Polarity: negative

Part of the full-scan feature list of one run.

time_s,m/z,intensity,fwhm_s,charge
274,721.030,8.2e2,4,1
274,720.030,7.0e2,4,-
274,681.061,5.7e2,3,-
274,717.032,5.6e2,3,1
274,580.155,3.7e2,4,-
274,727.062,2.5e2,3,-
274,780.982,2.2e2,4,1
274,672.064,1.9e2,5,1
274,828.972,1.4e2,5,-
274,778.972,1.3e2,4,-
274,824.953,1.3e2,5,1
274,822.953,1.1e2,4,-
274,820.959,9.9e1,3,-
274,802.997,9.4e1,4,-
274,844.913,9.1e1,5,-
274,533.008,8.8e1,4,-
274,749.024,7.9e1,4,1
274,777.966,7.0e1,4,-
275,577.139,3.0e4,5,1
275,826.972,1.6e2,6,-
275,852.906,4.5e1,4,-
276,240.857,3.6e1,15,-
279,973.209,4.2e1,5,-
280,307.776,4.1e1,20,-
281,164.888,1.1e2,578,-
283,146.894,4.6e1,82,-
284,146.892,4.5e1,7,-
285,301.779,4.4e1,18,-
286,389.111,1.7e2,4,-
287,305.773,5.5e1,18,-
290,590.913,4.4e1,9,-
291,735.054,4.4e3,5,1
291,807.012,1.7e3,4,1
291,805.012,1.5e3,5,1
291,679.131,1.5e3,3,1
291,804.013,1.2e3,4,-
291,732.043,9.9e2,5,-
291,733.049,9.2e2,6,1
291,728.050,9.0e2,5,1
291,801.011,8.8e2,4,1
291,1131.041,6.5e2,4,1
291,484.953,3.6e2,6,1
291,1203.005,3.4e2,5,1
291,701.117,2.8e2,5,-
291,703.092,2.6e2,5,1
291,478.952,2.2e2,5,-
291,1129.045,2.1e2,7,1
291,1199.009,1.9e2,4,-
291,179.065,1.9e2,4,-
291,858.993,1.8e2,4,-
291,480.952,1.7e2,5,-
291,878.936,1.6e2,7,1
291,882.940,1.4e2,7,-
291,149.019,1.3e2,4,-
291,891.051,1.2e2,4,-
291,1527.039,8.6e1,6,-
291,1153.056,8.3e1,7,-
291,165.047,7.9e1,7,-
291,757.036,7.8e1,7,-
291,511.951,7.7e1,5,-
291,949.888,7.5e1,4,-
291,190.883,7.2e1,11,-
291,1598.002,7.2e1,6,-
291,872.940,6.7e1,6,-
291,257.891,6.6e1,9,-
291,947.898,6.5e1,4,-
291,564.913,6.5e1,8,-
291,1138.063,5.4e1,8,-
291,184.885,4.6e1,8,-
291,944.894,4.2e1,4,-
292,339.055,2.1e3,4,-
292,1075.123,1.1e3,5,1
292,224.059,8.6e2,5,-
292,223.519,8.4e2,6,-
292,340.068,7.0e2,4,-
292,677.119,6.2e2,4,1
292,164.040,4.4e2,4,-
292,1201.008,3.0e2,4,1
292,482.951,2.6e2,5,-
292,1471.113,2.6e2,5,1
292,208.031,2.4e2,5,-
292,114.999,2.1e2,4,-
292,438.986,2.1e2,5,-
292,481.951,2.1e2,4,-
292,741.049,1.6e2,4,-
292,1197.003,1.5e2,4,-
292,874.939,1.4e2,5,-
292,222.045,1.3e2,3,-
292,1475.109,1.3e2,6,-
292,895.056,1.2e2,4,-
292,1469.112,1.1e2,6,-
292,427.095,1.0e2,7,-
292,509.943,9.3e1,4,-
292,873.936,8.4e1,5,-
292,1068.121,8.3e1,5,-
292,260.889,8.0e1,8,-
292,930.893,7.2e1,5,-
292,951.898,6.2e1,4,-
292,240.860,5.4e1,28,-
292,726.051,5.4e1,6,-
292,187.884,5.2e1,7,-
292,1530.028,4.8e1,7,-
292,1208.002,4.7e1,5,-
292,188.882,4.6e1,11,-
292,368.945,4.1e1,8,-
292,1532.015,3.6e1,6,-
293,836.974,1.6e2,8,-
293,122.965,1.4e2,71,-
293,193.046,7.2e1,6,-
293,398.991,5.9e1,9,-
293,840.966,5.8e1,7,-
293,826.955,5.4e1,8,-
294,440.986,1.6e2,7,-
294,838.973,1.3e2,7,-
296,339.062,5.6e2,4,-
296,862.928,2.2e2,6,1
296,790.969,1.8e2,4,-
296,936.863,1.0e2,4,-
296,542.892,9.5e1,7,-
296,396.989,9.4e1,7,-
296,740.044,8.6e1,4,-
296,394.984,8.1e1,4,-
296,938.867,7.8e1,7,-
296,510.972,6.3e1,4,-
296,512.954,6.1e1,4,-
296,528.997,6.1e1,8,-
296,244.852,4.4e1,8,-
296,242.859,3.6e1,10,-
297,133.006,5.8e2,5,-
298,1179.256,5.0e2,6,1
298,1197.271,1.2e2,5,1
298,893.058,9.9e1,5,-
299,890.055,2.7e2,5,1
299,551.983,2.0e2,4,-
300,495.067,2.3e3,5,-
300,496.071,1.5e3,5,1
300,549.987,3.7e2,4,-
300,595.989,2.1e2,4,-
300,619.941,1.2e2,4,-
300,597.988,1.1e2,4,-
300,615.947,1.1e2,4,-
304,302.775,6.1e1,18,-
305,308.772,5.0e1,8,-
306,416.092,3.0e2,4,-
306,305.775,4.5e1,8,-
309,304.777,6.6e1,15,-
309,306.775,6.3e1,36,-
309,494.070,4.4e1,5,-
312,302.778,6.0e1,25,-
312,121.024,4.8e1,4,-
312,310.774,3.6e1,11,-
313,301.777,3.6e1,28,-
315,462.075,2.8e3,4,-
315,463.085,7.9e2,4,-
315,464.078,7.2e2,4,-
315,478.074,6.0e2,5,1
315,518.000,1.6e2,3,-
316,303.774,4.0e1,7,-
317,419.122,1.2e2,4,-
317,305.778,5.6e1,20,-
317,307.776,5.2e1,45,-
324,591.154,5.9e2,4,1
324,693.078,1.0e2,4,-
325,308.777,5.5e1,31,-
330,248.932,3.8e1,28,-
337,308.771,5.2e1,23,-
343,303.774,4.5e1,41,-
344,591.156,2.6e2,4,1
344,302.776,6.8e1,27,-
345,310.774,4.0e1,26,-
346,240.859,3.6e1,19,-
348,308.775,6.2e1,27,-
349,146.894,5.1e1,66,-
349,307.772,4.8e1,12,-
352,304.776,7.4e1,39,-
356,679.129,2.0e2,4,-
356,735.049,4.4e1,4,-
357,680.141,6.0e1,5,-
359,578.021,1.8e2,5,-
359,602.972,7.0e1,4,-
360,477.098,1.4e3,5,-
360,478.094,1.2e3,5,1
360,492.089,8.9e2,6,1
360,532.016,2.9e2,5,-
360,534.014,1.7e2,5,-
360,679.931,1.3e2,5,-
360,580.016,1.3e2,5,-
360,308.774,5.2e1,33,-
362,158.887,9.1e1,294,-
366,304.779,6.3e1,15,-
367,144.891,4.6e1,46,-
367,240.861,3.6e1,10,-
368,305.775,5.7e1,32,-
370,591.148,4.6e1,13,-
374,146.895,5.4e1,12,-
377,307.776,4.8e1,38,-
385,303.775,4.9e1,15,-
385,143.893,4.2e1,27,-
387,305.779,5.0e1,11,-
391,300.779,3.9e1,47,-
